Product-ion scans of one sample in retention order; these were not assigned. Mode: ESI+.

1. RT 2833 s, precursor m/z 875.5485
"mass","rel_int"
"317.085","20"
"429.210","100"
"469.328","48"

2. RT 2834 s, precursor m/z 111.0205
"mass","rel_int"
"57.936","2"
"78.995","7"
"78.999","4"
"88.005","38"
"97.010","100"
"106.015","18"
"111.021","7"

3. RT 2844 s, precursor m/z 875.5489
"mass","rel_int"
"108.887","2"
"157.158","3"
"317.085","14"
"429.210","100"
"463.818","2"
"469.328","46"
"640.149","2"
"682.736","3"

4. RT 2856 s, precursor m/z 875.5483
"mass","rel_int"
"81.924","3"
"92.012","4"
"177.121","3"
"317.084","12"
"429.209","100"
"469.328","46"
"550.943","4"
"689.777","4"

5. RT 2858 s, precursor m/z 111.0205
"mass","rel_int"
"78.995","7"
"79.000","3"
"88.005","39"
"97.010","100"
"106.015","17"
"111.021","10"

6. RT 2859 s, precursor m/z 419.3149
"mass","rel_int"
"57.071","60"
"71.086","98"
"75.926","6"
"85.102","44"
"90.108","6"
"92.010","6"
"149.023","100"

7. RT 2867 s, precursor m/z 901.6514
"mass","rel_int"
"63.041","5"
"88.054","6"
"92.008","7"
"92.013","15"
"113.841","6"
"138.162","7"
"189.043","7"
"329.173","8"
"455.313","100"
"469.328","99"
"608.739","7"

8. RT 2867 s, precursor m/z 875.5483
"mass","rel_int"
"221.272","6"
"281.170","5"
"317.085","14"
"411.068","5"
"429.210","100"
"469.329","42"
"583.077","6"
"802.110","6"
"858.718","6"

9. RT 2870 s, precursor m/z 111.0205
"mass","rel_int"
"69.071","2"
"78.995","6"
"87.004","2"
"88.005","43"
"97.010","100"
"106.015","20"
"111.020","9"

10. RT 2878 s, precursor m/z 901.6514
"mass","rel_int"
"92.009","7"
"92.014","11"
"147.959","6"
"329.172","7"
"441.298","7"
"455.313","93"
"469.328","100"
"592.152","6"
"682.763","7"

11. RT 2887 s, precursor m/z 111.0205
"mass","rel_int"
"78.995","7"
"78.999","4"
"88.005","39"
"97.010","100"
"106.015","27"
"111.021","10"

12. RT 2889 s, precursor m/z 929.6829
"mass","rel_int"
"92.009","4"
"92.014","4"
"148.922","3"
"277.126","3"
"329.171","10"
"360.783","3"
"469.328","86"
"483.345","100"
"497.357","4"
"559.976","3"
"655.098","4"
"776.258","3"

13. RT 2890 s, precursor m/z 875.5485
"mass","rel_int"
"62.534","5"
"63.370","5"
"75.843","6"
"170.629","8"
"170.691","9"
"184.276","8"
"317.085","14"
"429.210","100"
"469.327","37"

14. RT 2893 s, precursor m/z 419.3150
"mass","rel_int"
"57.071","61"
"71.086","90"
"85.102","49"
"109.110","5"
"145.843","5"
"149.023","100"
"167.970","5"
"197.998","5"

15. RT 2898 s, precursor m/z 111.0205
"mass","rel_int"
"61.936","2"
"78.995","6"
"88.005","45"
"92.010","2"
"97.010","100"
"106.015","25"
"111.021","11"

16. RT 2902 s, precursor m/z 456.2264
"mass","rel_int"
"57.071","30"
"71.086","40"
"78.967","4"
"105.001","12"
"138.934","81"
"168.944","85"
"179.119","4"
"214.950","100"
"327.073","5"
"333.338","5"

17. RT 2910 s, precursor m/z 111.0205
"mass","rel_int"
"78.995","5"
"78.999","4"
"87.004","3"
"88.005","40"
"97.010","100"
"106.015","24"
"111.021","7"

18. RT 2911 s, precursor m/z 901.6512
"mass","rel_int"
"92.011","12"
"96.860","6"
"97.123","7"
"99.111","6"
"206.938","6"
"279.040","6"
"344.370","6"
"376.791","7"
"455.313","84"
"458.901","7"
"469.328","100"
"479.336","7"
"602.114","7"
"682.792","9"

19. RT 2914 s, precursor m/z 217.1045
"mass","rel_int"
"63.990","5"
"92.009","12"
"92.015","11"
"189.009","5"
"217.105","100"

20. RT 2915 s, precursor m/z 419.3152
"mass","rel_int"
"57.071","62"
"71.086","92"
"85.102","52"
"91.100","7"
"149.023","100"
"259.824","7"

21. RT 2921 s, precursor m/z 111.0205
"mass","rel_int"
"78.995","5"
"79.000","3"
"88.005","42"
"92.010","3"
"92.949","2"
"97.010","100"
"106.015","20"
"111.021","10"

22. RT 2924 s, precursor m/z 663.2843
"mass","rel_int"
"83.011","14"
"92.012","19"
"113.975","8"
"114.983","12"
"182.944","6"
"194.127","12"
"225.092","23"
"226.099","7"
"230.816","7"
"285.115","8"
"293.209","7"
"444.166","8"
"461.181","9"
"663.285","100"

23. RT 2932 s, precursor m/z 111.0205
"mass","rel_int"
"78.995","6"
"88.005","40"
"92.010","4"
"97.010","100"
"106.015","19"
"111.021","10"

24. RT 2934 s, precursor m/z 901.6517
"mass","rel_int"
"74.010","6"
"75.882","5"
"92.011","12"
"126.152","6"
"259.794","7"
"308.326","6"
"430.921","6"
"455.313","91"
"469.328","100"
"607.879","7"

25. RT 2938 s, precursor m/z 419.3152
"mass","rel_int"
"57.071","48"
"71.086","100"
"85.102","48"
"149.023","87"

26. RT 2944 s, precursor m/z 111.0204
"mass","rel_int"
"57.936","2"
"69.071","2"
"78.995","6"
"79.000","2"
"88.005","37"
"97.010","100"
"106.015","23"
"111.021","8"

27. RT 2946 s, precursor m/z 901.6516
"mass","rel_int"
"85.040","5"
"92.011","12"
"427.281","9"
"455.312","84"
"469.328","100"
"497.360","11"
"611.189","6"
"682.791","8"

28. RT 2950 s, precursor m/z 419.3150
"mass","rel_int"
"54.978","5"
"57.071","60"
"71.086","100"
"85.102","44"
"92.008","6"
"92.013","10"
"96.934","6"
"149.023","80"
"314.311","5"
"342.048","5"
"380.887","6"

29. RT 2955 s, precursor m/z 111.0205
"mass","rel_int"
"75.879","3"
"78.995","8"
"78.999","3"
"88.005","57"
"92.013","3"
"97.010","100"
"102.954","2"
"106.015","21"
"111.021","11"

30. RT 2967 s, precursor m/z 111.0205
"mass","rel_int"
"69.994","3"
"78.995","7"
"78.999","3"
"88.005","46"
"97.010","100"
"106.015","24"
"111.021","5"

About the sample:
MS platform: Q Exactive
Material: sewage sludge
Method: iterative inclusion list acquisition
Study: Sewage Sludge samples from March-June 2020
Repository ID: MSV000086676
